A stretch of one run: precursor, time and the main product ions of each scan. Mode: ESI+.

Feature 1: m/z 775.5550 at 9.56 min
strong (>30%): 447.2942 389.2548 505.3395 117.0927 563.3823 679.4641 621.4222 175.1357 186.1257 737.5063 233.1781 564.3836 331.2118
medium (5-30%): 506.3428 622.4253 371.2478 313.2031 291.2196

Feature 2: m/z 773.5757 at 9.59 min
strong (>30%): 505.3388 447.2957 389.2519 563.3806 621.4216 117.0924 175.1355 679.4641 737.5077 331.2135 233.1774 186.1262 115.0767 157.1234
medium (5-30%): 157.1045 445.2801 313.2039 448.3011

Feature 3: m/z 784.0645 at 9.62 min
strong (>30%): 505.3383 117.0911 621.4287 389.2523 447.2993 563.3846 737.5193 175.1374 679.4597 273.1927 215.1457 337.1122 186.1265 313.1995
medium (5-30%): 157.1046 99.0819 503.3244 445.2961

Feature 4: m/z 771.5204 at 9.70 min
strong (>30%): 771.5187
medium (5-30%): 389.2580 115.0767 447.2931 117.0927 621.4274 175.1364 679.4655 233.1787 505.3363 563.3784 186.1245 157.1248 337.1140 503.3237 387.2416 737.5051 311.1875

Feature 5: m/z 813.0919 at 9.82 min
strong (>30%): 337.1064 447.2982 505.3408 117.0927 389.2582 679.4605 737.5026 563.3757 621.4349 795.5486 157.1024 331.2164 506.3401
medium (5-30%): 215.1531 115.0770 796.5569 175.1308 738.5169

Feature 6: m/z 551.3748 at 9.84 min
strong (>30%): 551.3735
medium (5-30%): 203.0954 174.0735 155.0806 209.0351 249.0616 232.1164 175.0713

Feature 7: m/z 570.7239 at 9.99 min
strong (>30%): 570.7203
medium (5-30%): 155.0783
weak (<5%): 261.1396 203.0933 174.0721 249.0643 251.0606 175.0705 233.1073 447.2956 337.1079 247.0510 204.0938 232.1134 365.1551 563.3757 307.1107

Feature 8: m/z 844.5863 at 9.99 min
strong (>30%): 844.5865
weak (<5%): 505.3386 795.5507 563.3805 621.4199 337.1059 389.2532 175.1356 737.5145 447.2929 622.4237 177.1243 215.1463 331.2151 233.1780 842.5798 445.2713 157.1045

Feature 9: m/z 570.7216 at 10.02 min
strong (>30%): 570.7198
medium (5-30%): 203.0939
weak (<5%): 174.0743 232.1148 233.1148 175.0731 155.0823 307.1075 138.0882 563.3772 423.1925 183.0775 184.0773

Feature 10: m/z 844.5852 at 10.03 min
strong (>30%): 844.5861
weak (<5%): 447.2952 621.4188 679.4725 389.2541 505.3417 337.1042 186.1272 233.1738 563.3761 506.3370 445.2824 564.3929 215.1457 175.1324 117.0916 115.0747 448.3000

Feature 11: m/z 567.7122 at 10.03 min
strong (>30%): 310.3115 282.2818 232.1141 249.0636 174.0757 155.0810 203.0910 204.0904 539.2770 389.2536
medium (5-30%): 309.1017 183.0799

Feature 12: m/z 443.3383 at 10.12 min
strong (>30%): 443.3369
medium (5-30%): 441.3192 341.1927

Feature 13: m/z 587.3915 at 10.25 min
strong (>30%): 558.0247 203.0952 155.0793
medium (5-30%): 232.1146 174.0729 389.2575 117.0915 539.2817 307.1084 505.3349 261.1363 559.0266 204.0996

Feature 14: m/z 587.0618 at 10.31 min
strong (>30%): 558.0159 117.0915 475.9906
medium (5-30%): 337.1055 175.1331 115.0765 447.2936

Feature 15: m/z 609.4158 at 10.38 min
strong (>30%): 609.4148
weak (<5%): 232.1160 447.2963 174.0719 563.3785 203.0973 409.2746 371.2456 389.2697 290.1563 155.0779 175.1352 438.2948 505.3307 233.1190 204.0932 467.3140 423.1956

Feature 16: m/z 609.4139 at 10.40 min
strong (>30%): 609.4144
weak (<5%): 174.0737 447.2975 389.2552 249.0627 117.0897 233.1110 99.0805 204.0914 505.3413 438.2898 262.1320 313.2132 232.1078 155.0820 203.0957 380.7453 563.3792

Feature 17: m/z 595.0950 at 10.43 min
strong (>30%): 108.0867 117.0918 447.2943 87.0444 505.3369 175.1333 137.1075 157.1236 563.3788 389.2554 166.1300 115.0756 99.0809 233.1749
medium (5-30%): 59.0514 331.2178 506.3429 195.1479

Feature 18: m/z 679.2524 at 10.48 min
strong (>30%): 365.1393 337.1072
medium (5-30%): 366.1441 338.1126 288.8821 677.4152
weak (<5%): 290.8799 367.1410

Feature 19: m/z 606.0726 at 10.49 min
strong (>30%): 232.1164 447.2958 438.7926 174.0731 467.3116 496.3340 505.3390 203.0958 467.8131 380.7528 389.2497 249.0647 563.3821 117.0891 525.3577 313.1958 175.1351 409.2668

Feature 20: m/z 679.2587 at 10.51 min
strong (>30%): 365.1390 337.1063
medium (5-30%): 366.1435 338.1067 677.4142

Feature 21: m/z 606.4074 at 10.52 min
strong (>30%): 447.2929 204.0893 117.0913 389.2453 563.3850 203.0937 313.1959 409.2765 409.7780 371.2542 261.1370 115.0762 209.0331 467.3105 99.0831 331.2143 438.7939 176.0780

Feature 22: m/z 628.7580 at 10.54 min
strong (>30%): 628.7596
medium (5-30%): 286.8873
weak (<5%): 625.0421 626.0470 563.3700 261.1317 621.4330

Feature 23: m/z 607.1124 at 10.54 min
strong (>30%): 117.0918 175.1342 447.2926 115.0759 157.1239 155.0794 174.0704 261.1358 262.1420 99.0828 232.1146 233.1709 261.1085 563.3854 108.0838 438.2926 481.2308

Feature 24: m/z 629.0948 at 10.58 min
strong (>30%): 629.0961
weak (<5%): 389.2556 563.3796 505.3317 621.4074 496.3266 174.0735 467.3157 342.2191 117.0924 447.2976 186.1237 313.1997 438.2956 115.0742 439.2901 445.2876 409.2730

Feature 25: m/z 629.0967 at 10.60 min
strong (>30%): 629.0970
weak (<5%): 505.3358 447.2908 203.0934 409.2691 313.2048 174.0739 117.0929 233.1147 563.3778 389.2585 249.0617 371.2431 155.0815 273.1909 561.3578 621.4252 380.2495

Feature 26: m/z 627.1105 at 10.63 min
strong (>30%): 624.0350
medium (5-30%): 625.0383 623.0343 542.0137 174.0745 621.4251 505.3362 447.2975

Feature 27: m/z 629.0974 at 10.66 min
strong (>30%): 629.0964
weak (<5%): 621.4198 505.3367 389.2511 563.3816 380.2453 438.2866 447.2945 313.2043 467.3096 117.0934 204.0923 409.2647 564.3813 115.0753 467.8105 342.2186 155.0797

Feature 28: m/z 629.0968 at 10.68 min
strong (>30%): 629.0963
weak (<5%): 621.4197 447.2951 467.3169 563.3760 389.2568 505.3413 313.2003 203.0931 438.2863 496.3309 525.3515 371.2437 380.2510 261.1374 409.2661 117.0925 564.3804

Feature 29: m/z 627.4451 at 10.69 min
strong (>30%): 624.0347
medium (5-30%): 625.0408 389.2545 447.2955 621.4230 542.0086 174.0731 203.0927 563.3792 505.3364 467.3088 409.2665 496.3321 351.2300 438.2930 261.1383
weak (<5%): 477.9938 232.1171

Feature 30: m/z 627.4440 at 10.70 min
strong (>30%): 624.0359
medium (5-30%): 625.0394 447.2932 174.0740 232.1134 621.4189 203.0923 389.2531 409.2710 505.3322 409.7716 467.3099 117.0906 542.0115 563.3738 477.9931 249.0667 155.0804

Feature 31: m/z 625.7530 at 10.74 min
strong (>30%): 623.0341 622.0311
medium (5-30%): 624.0364 540.0080 541.0099 477.9901
weak (<5%): 558.0187 475.9965

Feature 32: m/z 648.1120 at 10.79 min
strong (>30%): 648.1086 337.1069
medium (5-30%): 338.1058 438.2858
weak (<5%): 505.3370 621.4193 409.2652 157.1227 380.2586 447.2939 186.1245 331.1968 115.0774 249.0671 389.2468

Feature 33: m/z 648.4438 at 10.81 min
strong (>30%): 648.4446
medium (5-30%): 337.1054
weak (<5%): 338.1118 117.0926 380.2471 438.2949 563.3842 505.3351 621.4251 389.2530 467.3079 155.0811 175.1323 409.2650 204.0908 447.3035 409.7722 622.4276

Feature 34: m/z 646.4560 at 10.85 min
strong (>30%): 337.1093 438.2909 447.2964 505.3370 467.3117 621.4246 389.2570 117.0940 175.1343 203.0945 496.3263 380.2455 438.7953 563.3747 313.1978 157.1053 467.8062
medium (5-30%): 331.2089

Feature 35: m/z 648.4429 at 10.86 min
strong (>30%): 648.4438
medium (5-30%): 337.1054
weak (<5%): 621.4222 447.2962 563.3784 389.2556 409.2714 505.3396 467.3123 525.3497 380.2474 313.1992 338.1120 174.0727 175.1348 117.0926 409.7722 438.7938

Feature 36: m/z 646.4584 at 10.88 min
strong (>30%): 447.2982 563.3766 621.4225 409.2706 438.2884 232.1159 337.1056 467.3130 389.2521 496.3311 380.2501 505.3396 117.0916 203.0961 525.3560 313.2007 175.1353 261.1382

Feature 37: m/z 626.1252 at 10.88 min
strong (>30%): 623.0347
medium (5-30%): 624.0364 622.0322 541.0118

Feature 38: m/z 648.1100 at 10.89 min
strong (>30%): 648.1091
medium (5-30%): 337.1069
weak (<5%): 447.2935 409.2681 563.3796 621.4202 505.3367 496.3268 438.2920 389.2542 313.1982 380.2499 117.0927 467.3096 438.7889 525.3539 342.2170 380.7543

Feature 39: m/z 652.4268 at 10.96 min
strong (>30%): 649.1115 648.7773 337.1062 649.4445
medium (5-30%): 649.7764 648.4427 338.1086
weak (<5%): 621.4232 648.1012 649.0199

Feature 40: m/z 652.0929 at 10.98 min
strong (>30%): 648.7778 648.4440 649.1132 337.1063
medium (5-30%): 649.4462 338.1104 649.7776 648.1118

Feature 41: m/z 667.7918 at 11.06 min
strong (>30%): 667.7899
weak (<5%): 621.4179 496.3304 380.2467 505.3349 117.0926 447.2965 467.3164 409.2707 438.2929 467.8134 496.8253 563.3766 389.2511 438.7877 261.1405 553.8655 313.1984

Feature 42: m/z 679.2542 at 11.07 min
strong (>30%): 365.1382 337.1058
medium (5-30%): 366.1431 338.1072 677.4100
weak (<5%): 288.8781 290.8811

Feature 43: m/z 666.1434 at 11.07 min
strong (>30%): 447.2972 186.1238 621.4241 563.3802 496.3333 467.3106 438.7935 380.2460 496.8357 438.2871 663.4641 409.2614 467.8192 389.2537 554.3694 505.3404 175.1346 233.1797

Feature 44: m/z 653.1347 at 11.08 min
strong (>30%): 337.1060
medium (5-30%): 338.1089 117.0905 108.0861 115.0762 175.1352 389.2516 563.3745 157.1255 505.3404
weak (<5%): 233.1712 447.3009 621.4194

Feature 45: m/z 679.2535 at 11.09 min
strong (>30%): 365.1381 337.1061
medium (5-30%): 366.1414 338.1110 677.4083
weak (<5%): 270.8689 367.1489

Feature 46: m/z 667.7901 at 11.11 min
strong (>30%): 667.7897
weak (<5%): 389.2549 438.2875 447.2944 409.2683 621.4237 496.3314 467.3127 563.3791 505.3372 380.2503 371.2423 438.7914 351.2275 331.2106 186.1267 232.1175 467.8188

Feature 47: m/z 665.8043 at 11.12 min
strong (>30%): 389.2540 447.2975 505.3357 621.4235 467.3105 438.2920 496.3338 563.3798 409.2664 438.7913 175.1353 380.2446 525.3491 117.0921 622.4234 115.0770 371.2402 496.8272

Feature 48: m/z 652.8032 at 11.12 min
strong (>30%): 337.1065
medium (5-30%): 108.0863 117.0904 338.1082 157.1236 447.2946 389.2594 137.1085 115.0769 175.1350 166.1296 505.3370 563.3763 564.3909 649.4450 622.4191 429.2841 291.2263

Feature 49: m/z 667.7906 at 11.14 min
strong (>30%): 667.7909
weak (<5%): 438.2885 447.2978 496.3308 389.2530 505.3375 409.2653 621.4166 467.3134 563.3811 467.8091 117.0922 380.2476 175.1343 331.2147 438.7893 409.7729 448.2991

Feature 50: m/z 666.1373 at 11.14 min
strong (>30%): 409.2685 447.2938 438.2910 621.4194 467.3138 496.3281 389.2524 505.3328 380.2452 554.3730 351.2256 563.3845 175.1341 525.8467 117.0907 174.0740 409.7737 622.4202

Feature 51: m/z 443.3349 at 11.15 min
strong (>30%): 443.3359
medium (5-30%): 179.0674

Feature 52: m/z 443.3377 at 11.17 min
strong (>30%): 443.3369
medium (5-30%): 441.3188 399.2341 389.1714
weak (<5%): 149.0547

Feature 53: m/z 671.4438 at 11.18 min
strong (>30%): 668.1238 667.7900 668.4595
medium (5-30%): 668.7938 669.1254 667.4551

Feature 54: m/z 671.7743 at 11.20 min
strong (>30%): 668.1252 668.4610 668.7950
medium (5-30%): 667.7919 669.1285

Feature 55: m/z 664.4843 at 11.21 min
strong (>30%): 447.2940 438.2883 409.2687 380.2462 389.2506 563.3785 467.3105 621.4171 505.3358 525.3531 438.7875 496.3314 117.0908 467.8119 313.2010 409.7684 186.1254 342.2209

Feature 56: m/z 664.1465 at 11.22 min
strong (>30%): 447.2956 389.2542 467.3136 438.2888 409.2657 621.4204 496.3301 505.3355 563.3788 380.2478 496.8322 438.7941 409.7711 117.0912 351.2257 525.3566 175.1328 467.8155

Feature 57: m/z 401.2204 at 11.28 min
strong (>30%): 399.3097
medium (5-30%): 352.6774 115.9636 353.1847 353.6775 133.9757 135.9691
weak (<5%): 116.9732

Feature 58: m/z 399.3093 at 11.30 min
strong (>30%): 399.3113
medium (5-30%): 352.6813 115.9642 353.1775 116.9713 353.6798
weak (<5%): 393.9700 118.9718

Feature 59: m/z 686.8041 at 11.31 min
strong (>30%): 686.8024
medium (5-30%): 447.2936 409.2704 621.4169
weak (<5%): 337.1103 679.4607 389.2509 467.8065 525.3556 409.7763 525.8450 563.3815 351.2208 438.2860 505.3280 554.3795 380.2473 203.0956

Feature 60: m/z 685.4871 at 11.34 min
strong (>30%): 467.3097 505.3357 679.4631 447.2940 621.4195 380.2458 496.3291 409.2627 389.2481 563.3812 438.2918 438.7952 525.3510 496.8347 117.0924 186.1253 466.3067 612.4150

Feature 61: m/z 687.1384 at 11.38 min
strong (>30%): 687.1363
medium (5-30%): 467.3124
weak (<5%): 438.2920 447.2967 679.4652 505.3366 186.1249 380.2492 389.2544 409.2692 563.3831 438.7902 496.8373 496.3270 313.1975 525.3516 467.8150 409.7700

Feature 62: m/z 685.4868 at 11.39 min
strong (>30%): 447.2949 438.2906 621.4186 563.3809 409.2710 505.3358 380.2478 117.0926 679.4573 467.3083 496.3309 389.2519 525.3492 313.2015 351.2296 175.1340 331.2104 680.4686

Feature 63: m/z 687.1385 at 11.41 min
strong (>30%): 687.1375
medium (5-30%): 447.2954 438.2907
weak (<5%): 467.3089 679.4630 505.3383 409.2653 621.4191 380.2494 563.3778 389.2542 496.3322 467.8134 525.3481 117.0926 554.3701 186.1253 496.8340

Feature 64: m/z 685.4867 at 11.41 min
strong (>30%): 438.2908 447.2956 679.4650 505.3361 467.3132 621.4210 563.3756 389.2543 409.2695 186.1269 380.2491 496.3349 117.0909 525.3437 467.8167 680.4609 554.3743 409.7744

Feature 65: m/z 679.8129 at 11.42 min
strong (>30%): 365.1373 337.1058
medium (5-30%): 366.1417 467.3130 447.2933 117.0921 438.2879 496.3323 380.2449 409.2645 505.3358 525.3492 389.2529 467.8094 438.7940 554.3716 563.3807 409.7731

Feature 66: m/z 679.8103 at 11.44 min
strong (>30%): 365.1371 337.1058 438.2911 447.2905
medium (5-30%): 380.2473 366.1412 409.2683 389.2485 496.3296 563.3787 525.3485 621.4252 467.3052 505.3399 409.7721 117.0914 438.7934 351.2283

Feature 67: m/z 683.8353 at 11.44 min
strong (>30%): 409.2685 438.2925 447.2941 467.3112 679.4652 380.2472 563.3785 505.3362 409.7697 496.3294 389.2534 621.4164 351.2263 680.4691 525.3560 366.1454 438.7894 117.0933

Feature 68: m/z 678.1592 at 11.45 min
strong (>30%): 365.1379 337.1053
medium (5-30%): 409.2670 438.2885 447.2940 366.1418 380.2496 467.3109 505.3374 438.7922 496.3286 525.3516 389.2534 496.8301 467.8109 117.0929 342.2183 525.8583

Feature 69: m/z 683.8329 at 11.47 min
strong (>30%): 438.2899 467.3081 447.2939 409.2688 380.2472 679.4648 563.3772 505.3378 525.3521 496.3295 621.4210 438.7922 467.8098 389.2510 554.3715 175.1343 117.0915 186.1253

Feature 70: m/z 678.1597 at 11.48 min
strong (>30%): 365.1381 337.1062 438.2884
medium (5-30%): 467.3103 496.3318 409.2704 366.1417 380.2464 389.2516 438.7878 351.2304 505.3377 447.2979 117.0919 621.4161 525.3475 313.2050 496.8307

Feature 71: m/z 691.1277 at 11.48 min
strong (>30%): 687.4719 687.8063 688.1392
medium (5-30%): 687.1417 688.4714

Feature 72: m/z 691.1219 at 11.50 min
strong (>30%): 687.4716 687.8052 688.1406
medium (5-30%): 687.1362 688.4727

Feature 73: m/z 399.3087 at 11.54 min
strong (>30%): 399.3105
medium (5-30%): 115.9632 117.9619 397.2903
weak (<5%): 133.9769

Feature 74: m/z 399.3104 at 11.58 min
strong (>30%): 399.3076
medium (5-30%): 115.9639 133.9758 397.2913 116.9746 117.9611

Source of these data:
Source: Homo sapiens
Acquired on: maXis
Study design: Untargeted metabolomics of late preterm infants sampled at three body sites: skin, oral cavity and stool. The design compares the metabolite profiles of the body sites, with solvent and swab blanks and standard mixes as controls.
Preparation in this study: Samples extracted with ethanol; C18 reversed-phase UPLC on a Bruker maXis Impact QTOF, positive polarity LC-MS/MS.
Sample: clinical group: healthy late preterm infant; material: skin swab; method: C18 RP-UPLC maXis Impact positive mode
Keywords: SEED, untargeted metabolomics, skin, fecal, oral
